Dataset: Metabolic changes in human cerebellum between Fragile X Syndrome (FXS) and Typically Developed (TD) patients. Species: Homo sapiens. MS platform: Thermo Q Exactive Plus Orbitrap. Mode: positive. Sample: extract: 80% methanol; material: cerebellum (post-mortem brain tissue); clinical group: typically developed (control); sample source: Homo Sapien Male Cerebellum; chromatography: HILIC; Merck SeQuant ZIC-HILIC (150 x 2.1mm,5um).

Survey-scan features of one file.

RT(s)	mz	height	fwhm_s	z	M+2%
526	140.011	8.9e4	14	-	-
526	184.108	8.0e4	13	-	-
526	316.150	7.6e4	9	-	-
526	584.158	7.2e4	13	-	-
526	321.954	6.5e4	11	-	-
526	85.042	5.8e4	6	-	-
527	98.985	2.9e5	13	-	-
527	247.153	1.3e5	11	-	-
527	115.087	9.5e4	19	-	-
527	203.012	8.0e4	9	-	-
527	176.092	5.0e4	27	-	-
529	116.071	1.8e5	20	-	-
529	389.121	1.0e5	9	-	-
529	286.033	9.7e4	11	-	-
529	457.243	9.0e4	16	-	-
529	91.055	5.4e4	60	-	-
529	289.187	4.6e4	10	-	-
529	142.086	4.5e4	61	-	-
530	381.103	3.2e5	9	-	-
530	198.037	2.8e5	14	-	-
530	133.076	2.6e5	20	-	-
530	427.231	2.3e5	13	-	-
530	429.222	1.8e5	10	-	-
530	387.046	1.3e5	10	-	-
530	488.257	1.3e5	16	-	-
530	283.999	1.2e5	14	-	-
530	444.332	9.0e4	39	-	-
532	86.097	3.2e5	17	-	-
532	113.071	2.4e5	14	-	-
532	401.216	2.2e5	16	-	-
532	214.059	1.4e5	13	-	-
532	459.232	1.3e5	10	-	-
532	184.154	1.3e5	14	-	-
532	305.980	7.9e4	10	-	-
532	203.175	7.0e4	9	-	-
532	358.999	6.1e4	10	-	-
532	133.097	5.6e4	22	-	-
533	337.017	3.5e5	10	-	-
533	198.085	1.8e5	14	-	-
533	427.106	1.6e5	13	-	-
533	339.013	1.6e5	10	-	-
533	220.019	8.8e4	13	-	-
533	124.087	4.3e4	23	-	-
533	130.123	4.0e4	57	-	-
534	424.195	3.2e5	10	1	-
534	162.076	2.8e5	11	-	-
534	227.010	1.4e5	13	-	-
534	365.012	1.4e5	11	-	-
534	221.113	1.0e5	13	-	-
534	177.059	9.7e4	13	-	-
534	144.066	8.8e4	10	-	-
534	184.049	8.5e4	12	-	-
534	157.061	6.4e4	10	-	-
534	194.103	6.3e4	12	-	-
534	395.012	6.1e4	10	-	-
534	118.065	5.0e4	52	-	-
534	387.198	4.2e4	16	-	-
536	337.190	2.2e5	13	-	-
536	231.989	2.0e5	12	-	-
536	373.030	1.6e5	10	-	-
536	262.140	1.2e5	17	-	-
536	141.983	1.1e5	19	-	-
536	204.087	9.3e4	11	-	-
536	431.226	8.6e4	13	-	-
536	405.198	8.5e4	14	-	-
536	560.078	8.2e4	10	-	-
536	332.193	8.1e4	13	-	-
536	264.047	6.5e4	13	-	-
536	323.999	6.4e4	9	-	-
536	367.008	5.5e4	7	-	-
536	125.972	5.2e4	10	-	-
536	320.156	4.9e4	7	-	-
536	237.054	4.5e4	7	-	-
537	452.217	2.5e5	12	1	-
537	302.135	2.2e5	14	-	-
537	274.013	1.6e5	14	-	-
537	242.127	1.4e5	10	-	-
537	224.103	1.4e5	10	-	-
537	81.045	1.1e5	252	-	-
537	157.074	9.5e4	13	-	-
537	111.075	9.3e4	13	-	-
537	234.984	6.9e4	16	-	-
537	212.104	6.6e4	28	-	-
537	456.039	6.5e4	7	-	-
537	93.045	5.6e4	12	-	-
537	487.254	4.8e4	13	-	-
537	215.094	4.5e4	50	-	-
537	164.092	4.0e4	25	-	-
537	516.645	3.2e4	9	-	-
539	139.988	3.1e5	22	-	-
539	188.997	2.5e5	16	-	-
539	324.997	2.4e5	10	-	-
539	362.203	2.0e5	12	-	-
539	182.022	1.1e5	13	-	-
539	227.064	9.2e4	10	-	-
539	312.178	8.8e4	14	-	-
539	373.544	8.8e4	26	3	-
539	336.140	8.2e4	13	-	-
539	219.134	8.0e4	12	-	-
539	181.015	6.8e4	23	-	-
539	279.085	5.1e4	12	-	-
539	225.196	3.3e4	41	-	-
540	305.182	2.8e5	10	-	-
540	344.984	2.2e5	9	-	-
540	429.237	2.0e5	19	-	-
540	257.053	1.7e5	12	-	-
540	430.185	7.1e4	10	-	-
540	346.979	6.7e4	9	-	-
540	140.996	5.7e4	14	-	-
540	489.361	4.6e4	34	-	-
540	274.069	4.4e4	7	-	-
540	360.957	4.2e4	7	-	-
540	171.138	4.1e4	57	-	-
540	210.197	4.1e4	42	-	-
542	178.009	1.7e5	12	-	-
542	292.150	1.2e5	12	-	-
542	263.111	9.4e4	10	-	-
542	335.064	8.0e4	13	-	-
542	212.106	7.0e4	23	-	-
542	351.193	5.8e4	12	-	-
542	99.056	4.8e4	45	-	-
543	284.172	2.7e5	12	1	-
543	241.080	2.6e5	12	-	-
543	459.248	2.1e5	13	-	-
543	252.973	1.5e5	10	-	-
543	193.983	6.8e4	12	-	-
543	270.142	6.8e4	12	-	-
543	254.968	3.5e4	7	-	-
543	234.185	3.1e4	42	-	-
543	314.951	2.8e4	9	-	-
545	240.132	7.3e4	19	-	-
545	201.123	6.9e4	10	-	-
545	87.056	3.1e4	13	-	-
545	140.107	2.9e4	37	-	-
546	428.037	1.5e5	13	-	-
546	310.113	6.8e4	10	-	-
546	180.159	3.8e4	53	-	-
546	109.076	3.7e4	37	-	-
546	358.233	3.3e4	22	-	-
546	221.074	3.0e4	25	-	-
546	117.066	2.9e4	41	-	-
547	275.053	1.3e5	12	-	-
547	192.033	6.2e4	15	-	-
547	126.103	5.5e4	54	-	-
547	253.023	4.5e4	34	-	-
547	112.076	3.8e4	175	-	-
547	708.513	3.7e4	64	-	-
547	244.191	3.4e4	13	-	-
547	249.637	3.1e4	16	-	-
547	399.250	2.8e4	22	-	-
547	146.165	2.7e4	12	-	-
549	284.053	9.5e4	13	-	-
549	148.072	8.0e4	12	-	-
549	160.108	5.9e4	22	-	-
549	258.174	5.3e4	18	-	-
549	302.064	5.2e4	13	-	-
549	511.097	5.1e4	12	-	-
549	132.981	3.8e4	35	-	-
549	122.086	3.1e4	18	-	-
549	157.097	2.9e4	16	-	-
549	213.123	2.4e4	16	-	-
550	271.090	1.3e5	16	-	-
550	263.053	1.2e5	12	-	-
550	112.051	8.0e4	15	-	-
550	287.064	7.8e4	19	-	-
550	215.103	7.4e4	13	-	-
550	275.135	4.6e4	6	-	-
550	228.123	3.1e4	32	-	-
550	150.991	3.1e4	34	-	-
550	98.072	3.0e4	31	-	-
550	273.048	2.9e4	9	-	-
550	172.112	2.5e4	13	-	-
552	324.059	8.7e4	15	-	-
552	217.082	4.5e4	9	-	-
552	568.185	2.5e4	18	-	-
552	184.181	2.5e4	10	-	-
552	333.141	2.4e4	9	-	-
553	388.181	5.2e4	32	-	-
553	380.095	4.4e4	32	-	-
553	145.097	3.1e4	23	-	-
553	285.034	3.0e4	7	-	-
553	134.118	2.8e4	22	-	-
553	200.201	2.2e4	15	-	-
555	176.067	2.0e5	12	-	-
555	456.201	1.5e5	15	-	-
555	381.079	8.0e4	32	-	-
555	162.998	5.6e4	9	-	-
555	364.121	4.8e4	29	-	-
555	272.135	3.7e4	10	-	-
555	115.954	3.7e4	42	-	-
555	218.973	3.5e4	41	-	-
555	267.095	3.5e4	10	-	-
555	212.082	3.1e4	25	-	-
555	149.060	2.9e4	22	-	-
555	94.066	2.8e4	16	-	-
555	259.002	2.4e4	6	-	-
556	282.035	1.2e5	12	-	-
556	257.007	6.6e4	13	-	-
556	162.113	4.3e4	10	-	-
556	124.087	3.9e4	18	-	-
556	610.184	3.2e4	39	-	-
556	298.009	3.2e4	10	-	-
556	154.087	3.0e4	26	-	-
556	192.024	2.6e4	7	-	-
558	608.089	5.4e4	12	-	-
558	682.374	4.9e4	12	-	-
558	200.013	4.5e4	35	-	-
558	258.145	4.2e4	13	-	-
558	398.265	3.5e4	34	-	-
558	245.076	3.2e4	19	-	-
558	270.148	3.0e4	13	-	-
558	230.175	2.9e4	9	-	-
558	242.042	2.8e4	7	-	-
559	214.971	5.0e4	45	-	-
559	313.127	4.6e4	18	-	-
559	343.706	4.5e4	19	-	-
559	319.161	4.2e4	32	-	-
559	128.071	3.9e4	19	-	-
559	143.082	3.4e4	42	-	-
559	124.041	3.3e4	35	-	-
559	182.165	3.0e4	15	-	-
559	160.901	2.8e4	10	-	-
559	111.044	2.4e4	16	-	-
561	159.149	2.2e5	26	-	-
561	284.085	1.6e5	22	-	-
561	144.928	6.5e4	23	-	-
561	297.153	6.1e4	13	-	-
561	252.049	5.6e4	32	-	-
561	692.044	5.5e4	18	3	-
561	251.054	5.3e4	39	-	-
561	122.077	3.5e4	35	-	-
561	141.102	3.5e4	29	-	-
561	235.080	3.4e4	19	-	-
561	112.095	3.0e4	20	-	-
561	255.155	2.9e4	18	-	-
561	576.193	2.8e4	10	-	-
561	159.986	2.7e4	16	-	-
562	198.007	1.7e5	211	-	-
562	237.164	1.1e5	29	-	-
562	255.065	9.5e4	10	-	-
562	263.081	7.1e4	97	-	-
562	259.092	5.5e4	15	-	-
562	209.033	4.3e4	29	-	-
562	759.221	3.6e4	13	-	-
562	242.175	3.2e4	37	-	-
562	206.067	3.1e4	32	-	-
562	162.907	2.9e4	18	-	-
562	172.146	2.8e4	26	-	-
562	392.287	2.7e4	15	-	-
562	136.062	2.4e4	13	-	-
562	124.076	2.4e4	12	-	-
562	344.085	2.3e4	7	-	-
564	298.101	2.7e5	15	1	-
564	258.109	1.7e5	15	1	-
564	128.954	7.9e4	22	-	-
564	140.082	6.4e4	41	-	-
564	560.470	6.2e4	73	-	-
564	125.038	3.7e4	45	-	-
564	427.242	3.2e4	12	-	-
564	133.134	3.1e4	26	-	-
565	191.103	5.4e4	13	-	-
565	490.251	3.9e4	10	-	-
565	288.119	2.5e4	12	-	-
567	314.075	2.3e5	16	1	-
567	300.059	9.8e4	22	-	-
567	473.239	9.0e4	12	-	-
567	263.148	6.5e4	13	-	-
567	363.187	6.1e4	15	-	-
567	278.987	5.3e4	12	-	-
567	143.154	4.5e4	38	-	-
567	306.141	4.3e4	9	-	-
567	312.178	4.2e4	15	-	-
567	285.021	3.9e4	12	-	-
567	277.139	3.6e4	7	-	-
567	298.946	3.4e4	10	-	-
567	339.973	3.4e4	10	-	-
567	291.130	3.2e4	19	-	-
567	152.071	2.7e4	26	-	-
567	222.962	2.6e4	13	-	-
567	114.055	2.4e4	16	-	-
567	166.123	2.3e4	13	-	-
568	251.166	1.1e5	20	2	-
568	263.013	1.1e5	16	-	-
568	213.048	1.1e5	13	-	-
568	415.222	1.0e5	12	-	-
568	226.116	9.0e4	16	-	-
568	212.087	7.6e4	48	-	-
568	337.977	7.5e4	13	-	-
568	296.951	6.9e4	13	-	-
568	305.145	5.3e4	20	-	-
568	242.090	4.5e4	9	-	-
568	288.013	4.5e4	12	-	-
568	442.185	2.6e4	10	-	-
568	434.224	2.4e4	10	-	-
569	133.076	2.6e5	16	-	-
569	248.124	1.8e5	12	-	-
569	185.990	1.3e5	13	-	-
569	256.127	1.0e5	13	-	-
569	201.964	7.2e4	13	-	-
569	276.130	5.9e4	16	-	-
569	205.035	4.9e4	12	-	-
569	292.114	4.5e4	15	-	-
569	176.092	2.6e4	13	-	-
569	258.279	2.6e4	19	-	-
569	171.142	2.1e4	16	-	-
571	227.064	1.2e5	13	-	-
571	273.048	6.6e4	12	-	-
571	372.217	6.6e4	15	-	-
571	272.101	4.6e4	9	-	-
571	220.004	4.2e4	7	-	-
571	353.114	4.2e4	12	-	-
571	153.091	4.0e4	34	-	-
571	229.022	3.7e4	13	-	-
571	150.027	3.1e4	25	-	-
571	147.113	2.7e4	13	-	-
572	205.082	2.5e5	13	-	-
572	445.233	1.9e5	12	1	-
572	305.027	1.7e5	9	-	-
572	179.982	1.1e5	13	-	-
572	238.972	8.7e4	13	-	-
572	278.135	8.4e4	12	-	-
572	243.038	8.1e4	13	-	-
572	120.966	6.7e4	16	-	-
572	279.999	5.4e4	16	-	-
572	472.243	4.8e4	7	-	-
572	424.064	4.8e4	9	-	-
572	260.955	4.3e4	9	-	-
572	160.181	4.1e4	31	-	-
572	338.965	3.8e4	7	-	-
572	239.106	3.6e4	38	-	-
572	238.963	3.2e4	7	-	-
572	150.092	2.9e4	18	-	-
574	257.074	1.1e5	19	-	-
574	471.329	8.4e4	12	-	-
574	233.138	8.1e4	13	-	-
574	443.228	7.8e4	12	-	-
574	327.009	6.5e4	12	-	-
574	318.177	5.9e4	12	-	-
574	709.491	3.6e4	22	-	-
574	365.207	3.5e4	47	-	-
574	112.095	2.9e4	9	-	-
575	161.128	1.8e5	12	-	-
575	279.677	1.3e5	22	-	-
575	143.118	5.2e4	15	-	-
577	333.169	2.5e5	47	-	-
577	244.171	1.2e5	28	-	-
577	236.096	7.7e4	23	-	-
577	126.092	6.1e4	16	-	-
577	241.180	3.5e4	41	-	-
577	157.097	3.5e4	13	-	-
578	127.123	8.8e4	176	-	-
578	187.108	4.6e4	23	-	-
578	152.071	4.0e4	47	-	-
578	122.086	3.9e4	28	-	-
578	815.509	3.6e4	6	-	-
578	212.082	2.9e4	7	-	-
578	155.107	2.6e4	7	-	-
578	420.332	2.5e4	13	-	-
580	306.005	1.3e5	15	-	-
580	212.106	7.3e4	47	-	-
580	203.066	7.0e4	10	-	-
580	308.001	6.6e4	10	-	-
580	259.033	3.6e4	7	-	-
580	141.091	3.0e4	15	-	-
580	200.128	2.8e4	34	-	-
580	87.056	2.4e4	18	-	-
581	209.059	1.8e5	13	-	-
581	243.059	9.6e4	13	-	-
581	218.125	5.6e4	9	-	-
581	334.934	5.6e4	41	-	-
581	124.087	4.1e4	13	-	-
581	236.168	4.0e4	10	-	-
581	403.132	4.0e4	35	-	-
581	268.103	3.7e4	12	-	-
583	344.085	1.4e5	13	-	-
583	219.134	7.1e4	12	-	-
583	357.055	6.1e4	10	-	-
583	308.188	5.1e4	28	-	-
583	156.102	3.8e4	45	-	-
584	217.082	3.5e5	13	-	-
584	104.098	1.9e5	19	-	-
584	144.102	1.3e5	15	-	-
584	190.107	8.1e4	35	-	-
584	381.150	7.1e4	13	-	-
584	388.181	5.4e4	32	-	-
584	99.092	4.9e4	48	-	-
584	231.061	3.2e4	7	-	-
585	104.117	2.6e5	7	-	-
585	104.096	2.2e5	9	-	-
585	104.100	1.5e5	12	-	-
585	322.016	9.0e4	13	-	-
585	380.131	8.9e4	10	-	-
585	148.080	5.6e4	28	-	-
585	160.043	5.3e4	9	-	-
585	334.136	4.5e4	12	-	-
585	154.087	4.3e4	71	-	-
585	336.698	3.9e4	17	-	-
585	186.185	3.6e4	55	-	-
585	137.025	3.1e4	14	-	-
585	175.119	2.9e4	28	-	-
